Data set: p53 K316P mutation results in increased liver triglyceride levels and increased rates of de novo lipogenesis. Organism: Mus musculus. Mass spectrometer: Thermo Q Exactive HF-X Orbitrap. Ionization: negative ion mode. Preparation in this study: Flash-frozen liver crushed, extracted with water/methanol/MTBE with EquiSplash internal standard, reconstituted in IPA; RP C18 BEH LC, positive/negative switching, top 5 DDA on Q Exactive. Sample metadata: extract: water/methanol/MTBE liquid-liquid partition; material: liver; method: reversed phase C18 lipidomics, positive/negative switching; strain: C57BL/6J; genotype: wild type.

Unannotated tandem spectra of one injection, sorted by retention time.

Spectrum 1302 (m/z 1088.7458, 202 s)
	109.999 0.18
	143.118 0.29
	144.103 0.22
	155.082 0.39
	186.124 0.39
	197.129 0.46
	441.801 0.18
	508.349 0.22
	594.231 0.19
	657.354 0.19
	887.164 0.19
	893.620 0.39
	932.648 0.25
	1088.751 1.00

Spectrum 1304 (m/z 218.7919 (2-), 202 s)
	51.525 0.23
	60.753 0.23
	60.986 0.44
	62.820 0.23
	67.390 0.23
	78.988 0.24
	102.110 0.22
	128.126 0.25
	132.990 0.49
	170.986 0.37
	178.992 0.80
	179.011 0.22
	190.990 0.35
	198.982 1.00
	198.999 0.92

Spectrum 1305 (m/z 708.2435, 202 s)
	60.994 0.74
	112.984 0.47
	302.238 1.00
	613.754 0.37

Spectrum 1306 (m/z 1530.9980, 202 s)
	132.803 0.23
	149.947 0.28
	255.233 1.00
	480.310 0.72

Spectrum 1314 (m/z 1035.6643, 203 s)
	78.958 0.10
	109.027 0.09
	224.069 0.14
	239.076 0.08
	245.891 0.07
	255.233 1.00
	256.064 0.09
	270.018 0.07
	302.236 0.23
	351.000 0.08
	480.311 0.42
	496.362 0.08
	686.983 0.07
	704.686 0.10

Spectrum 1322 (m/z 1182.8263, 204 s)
	145.938 0.13
	183.840 0.12
	214.887 1.00
	302.191 0.14
	501.735 0.12
	546.362 0.11
	906.608 0.13

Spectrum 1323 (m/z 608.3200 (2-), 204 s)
	54.079 0.30
	60.697 0.50
	112.985 1.00
	207.387 0.31
	217.350 0.73
	224.953 0.37
	552.556 0.34
	558.220 0.36

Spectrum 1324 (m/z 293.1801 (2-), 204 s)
	60.943 0.02
	68.994 0.01
	92.995 0.02
	96.959 0.56
	114.550 0.01
	120.416 0.01
	132.220 0.01
	193.159 0.04
	214.964 0.07
	214.990 0.03
	228.024 0.01
	229.029 0.05
	242.986 0.01
	252.989 0.03
	272.997 0.03
	293.180 1.00

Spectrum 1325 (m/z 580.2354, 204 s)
	60.989 0.10
	68.956 0.06
	78.958 1.00
	210.053 0.26
	224.069 0.36
	255.234 0.14
	265.989 0.09
	302.234 0.19
	314.010 0.09
	367.035 0.10
	384.310 0.06
	399.323 0.06
	536.245 0.23

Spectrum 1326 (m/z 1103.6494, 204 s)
	77.988 0.57
	112.985 1.00
	113.065 0.62
	268.763 0.63
	343.031 0.71
	521.604 0.68
	958.086 0.71

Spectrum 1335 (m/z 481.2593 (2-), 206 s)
	78.958 0.09
	168.042 0.03
	215.021 0.04
	224.069 0.10
	225.073 0.04
	255.233 0.50
	256.237 1.00

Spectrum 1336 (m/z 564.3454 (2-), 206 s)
	60.989 0.81
	80.358 0.32
	82.680 0.34
	83.434 0.29
	119.792 0.30
	298.994 0.35
	564.344 1.00

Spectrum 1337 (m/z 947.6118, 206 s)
	215.162 0.64
	215.187 0.50
	228.270 0.15
	255.232 1.00
	452.280 0.21
	574.652 0.18

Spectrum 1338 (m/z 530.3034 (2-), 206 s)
	53.717 0.11
	54.200 0.11
	60.104 0.11
	60.890 0.13
	63.431 0.11
	71.919 0.12
	80.581 0.10
	177.726 0.10
	215.166 1.00
	255.233 0.48
	281.466 0.12
	480.313 0.15

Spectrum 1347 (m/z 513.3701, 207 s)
	78.958 0.06
	217.983 0.04
	224.069 0.11
	242.080 0.02
	288.293 1.00
	513.371 0.04

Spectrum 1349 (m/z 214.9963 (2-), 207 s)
	56.246 0.12
	59.782 0.12
	60.987 0.29
	65.840 0.14
	116.995 0.22
	120.892 0.15
	128.995 0.20
	149.735 0.12
	166.993 0.59
	167.007 0.13
	194.987 1.00
	195.005 0.22
	203.271 0.12

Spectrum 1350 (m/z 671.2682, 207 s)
	60.985 1.00
	79.159 0.46
	83.769 0.45
	88.830 0.52
	116.877 0.45
	125.858 0.36
	146.435 0.42
	215.576 0.42

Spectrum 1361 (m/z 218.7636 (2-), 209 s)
	50.418 0.15
	52.721 0.16
	58.719 0.17
	60.825 0.30
	67.932 0.14
	79.194 0.14
	80.863 0.16
	89.023 0.15
	97.075 0.15
	115.970 0.17
	118.071 0.19
	132.990 0.32
	170.987 0.43
	178.992 0.61
	190.991 0.25
	198.981 0.67
	198.999 0.62
	213.253 0.16
	215.618 1.00

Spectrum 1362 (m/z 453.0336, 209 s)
	78.958 0.08
	140.011 0.05
	143.010 0.03
	196.038 0.14
	213.014 0.05
	214.048 0.02
	255.233 1.00
	256.237 0.27
	453.036 0.09

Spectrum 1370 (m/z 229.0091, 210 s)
	229.009 1.00

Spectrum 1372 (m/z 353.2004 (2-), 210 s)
	60.846 0.06
	72.693 0.03
	88.413 0.03
	96.959 0.36
	132.575 0.03
	149.591 0.03
	215.463 0.18
	266.986 0.04
	312.991 0.04
	353.201 1.00

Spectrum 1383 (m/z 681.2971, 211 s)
	78.958 1.00
	213.013 0.13
	282.886 0.11
	573.470 0.12
	653.301 0.17
	681.291 0.27

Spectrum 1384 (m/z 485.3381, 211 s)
	78.958 0.05
	96.959 0.02
	140.011 0.04
	196.038 0.10
	215.120 0.05
	288.293 1.00

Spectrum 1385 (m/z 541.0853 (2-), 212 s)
	78.958 0.06
	152.995 0.02
	168.042 0.03
	213.014 0.05
	216.693 0.03
	224.069 0.08
	255.233 1.00
	256.237 0.18
	480.310 0.13
	481.313 0.04
	497.096 0.08

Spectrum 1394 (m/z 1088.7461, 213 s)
	78.017 0.30
	143.118 0.48
	155.083 0.71
	197.130 1.00
	220.130 0.40
	235.846 0.45
	256.204 0.48
	293.366 0.37
	347.071 0.38
	781.432 0.39
	1088.750 0.44

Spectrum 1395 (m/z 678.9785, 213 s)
	60.984 0.56
	60.987 0.27
	132.062 0.28
	166.992 1.00

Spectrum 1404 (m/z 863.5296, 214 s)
	128.027 0.24
	213.013 0.60
	217.188 1.00
	599.033 0.26
	806.214 0.29

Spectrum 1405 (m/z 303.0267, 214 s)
	180.179 0.10
	208.803 0.11
	216.990 0.27
	217.159 0.22
	217.183 0.34
	254.985 0.14
	257.022 1.00
	262.995 0.18
	282.982 0.32

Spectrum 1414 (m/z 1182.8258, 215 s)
	92.103 0.35
	302.189 1.00
	359.002 0.33
	422.062 0.46
	541.035 0.37
	706.163 0.57

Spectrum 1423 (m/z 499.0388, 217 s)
	50.949 0.13
	81.013 0.14
	213.015 0.20
	218.965 0.18
	218.984 0.30
	285.817 0.15
	302.227 0.15
	453.034 1.00
	476.504 0.16

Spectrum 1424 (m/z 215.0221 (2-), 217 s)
	51.318 0.15
	54.296 0.14
	55.012 0.15
	58.273 0.13
	63.277 0.17
	65.431 0.19
	88.612 0.15
	91.100 0.14
	93.975 0.16
	112.652 0.16
	116.995 0.15
	122.894 0.48
	125.873 0.36
	128.995 0.35
	133.130 0.15
	157.863 0.21
	166.993 0.57
	167.009 0.14
	186.897 0.39
	194.987 1.00
	195.006 0.24
	218.985 0.33

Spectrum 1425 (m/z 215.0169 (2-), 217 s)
	60.815 0.29
	77.554 0.13
	96.959 0.15
	122.893 0.61
	125.873 0.31
	128.995 0.16
	137.445 0.16
	156.735 0.13
	166.992 0.59
	186.898 0.60
	194.987 0.98
	195.006 0.23
	195.025 0.17
	201.278 0.14
	215.014 1.00

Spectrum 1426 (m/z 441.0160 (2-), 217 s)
	54.897 0.05
	56.950 0.05
	60.813 0.10
	75.091 0.05
	91.470 0.05
	96.959 0.11
	133.775 0.07
	179.065 0.05
	215.699 0.40
	347.157 0.05
	360.428 0.05
	441.017 1.00

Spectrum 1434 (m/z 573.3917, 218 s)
	215.263 0.46
	224.067 0.07
	288.293 1.00
	302.238 0.10
	513.371 0.19

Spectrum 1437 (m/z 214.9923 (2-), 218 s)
	58.533 0.10
	60.513 0.11
	83.569 0.10
	96.959 0.14
	116.995 0.13
	122.893 0.46
	125.872 0.21
	128.995 0.24
	144.991 0.11
	166.992 0.47
	186.897 0.35
	194.988 0.71
	195.006 0.20
	197.117 0.15
	214.992 1.00
	217.471 0.44

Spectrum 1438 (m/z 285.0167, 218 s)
	53.899 0.06
	58.974 0.06
	112.932 0.06
	197.001 0.08
	216.989 0.16
	244.984 0.25
	256.989 0.10
	257.021 1.00
	264.990 0.29

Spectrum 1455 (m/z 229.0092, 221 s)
	229.009 1.00

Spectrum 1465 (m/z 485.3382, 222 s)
	78.958 0.06
	140.011 0.04
	196.037 0.10
	288.293 1.00
	485.341 0.05

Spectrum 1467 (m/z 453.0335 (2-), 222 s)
	78.958 0.06
	140.011 0.04
	143.010 0.04
	196.038 0.12
	213.014 0.10
	214.048 0.02
	215.613 0.11
	255.233 1.00
	256.236 0.25
	258.212 0.02
	453.035 0.19

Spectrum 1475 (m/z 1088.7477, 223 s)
	143.118 0.46
	155.082 0.52
	157.134 0.35
	186.124 0.34
	187.209 0.31
	197.130 1.00
	257.019 0.27
	302.193 0.61
	310.219 0.28
	524.529 0.33
	874.972 0.30

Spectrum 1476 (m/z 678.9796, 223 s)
	53.024 0.23
	60.985 0.57
	86.868 0.25
	97.975 0.24
	99.916 0.23
	109.125 0.24
	141.096 0.26
	166.992 1.00
	602.797 0.31

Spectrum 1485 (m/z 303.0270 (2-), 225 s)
	60.732 0.18
	61.361 0.11
	71.901 0.09
	79.440 0.10
	88.481 0.09
	91.887 0.09
	126.474 0.09
	148.580 0.10
	173.216 0.11
	216.684 0.26
	216.710 0.23
	216.989 0.23
	257.022 1.00
	262.991 0.14
	282.980 0.32

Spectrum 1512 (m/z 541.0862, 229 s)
	105.040 0.07
	139.976 0.07
	213.014 0.46
	235.277 0.08
	255.232 0.30
	256.234 0.08
	302.195 0.11
	497.094 1.00

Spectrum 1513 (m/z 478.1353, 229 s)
	78.958 0.06
	125.872 0.05
	126.880 0.02
	140.011 0.05
	196.037 0.10
	214.048 0.02
	281.249 1.00
	405.105 0.08

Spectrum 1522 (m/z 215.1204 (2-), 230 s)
	58.451 0.12
	60.915 0.19
	60.918 0.13
	63.036 0.12
	81.956 0.11
	85.901 0.12
	87.313 0.10
	97.159 0.12
	105.443 0.13
	113.422 0.12
	118.971 0.13
	122.894 0.57
	125.872 0.50
	128.995 0.24
	157.862 0.15
	166.992 0.56
	174.999 0.14
	186.897 0.49
	194.988 1.00
	195.006 0.16
	219.478 0.12
	235.422 0.12

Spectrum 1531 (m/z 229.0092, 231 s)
	229.009 1.00

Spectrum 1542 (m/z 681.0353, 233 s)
	60.986 1.00
	296.767 0.51
	382.282 0.52
	529.364 0.53

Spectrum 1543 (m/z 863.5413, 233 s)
	60.983 0.48
	60.986 0.94
	81.893 0.42
	119.894 0.45
	171.032 0.45
	213.014 1.00
	273.973 0.39
	302.240 0.68
	376.818 0.54

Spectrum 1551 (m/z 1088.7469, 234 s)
	80.049 0.34
	121.005 0.47
	143.118 0.59
	155.082 0.75
	186.124 0.45
	197.129 1.00
	893.615 0.58

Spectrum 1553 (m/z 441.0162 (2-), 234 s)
	60.813 0.13
	96.023 0.07
	96.959 0.15
	113.983 0.06
	128.967 0.07
	152.196 0.05
	208.650 0.06
	215.688 0.17
	215.713 0.21
	291.152 0.07
	441.017 1.00

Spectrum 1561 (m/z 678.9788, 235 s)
	80.928 0.23
	87.942 0.27
	147.049 0.23
	151.987 0.24
	166.992 0.95
	181.111 0.25
	217.071 1.00
	269.040 0.24
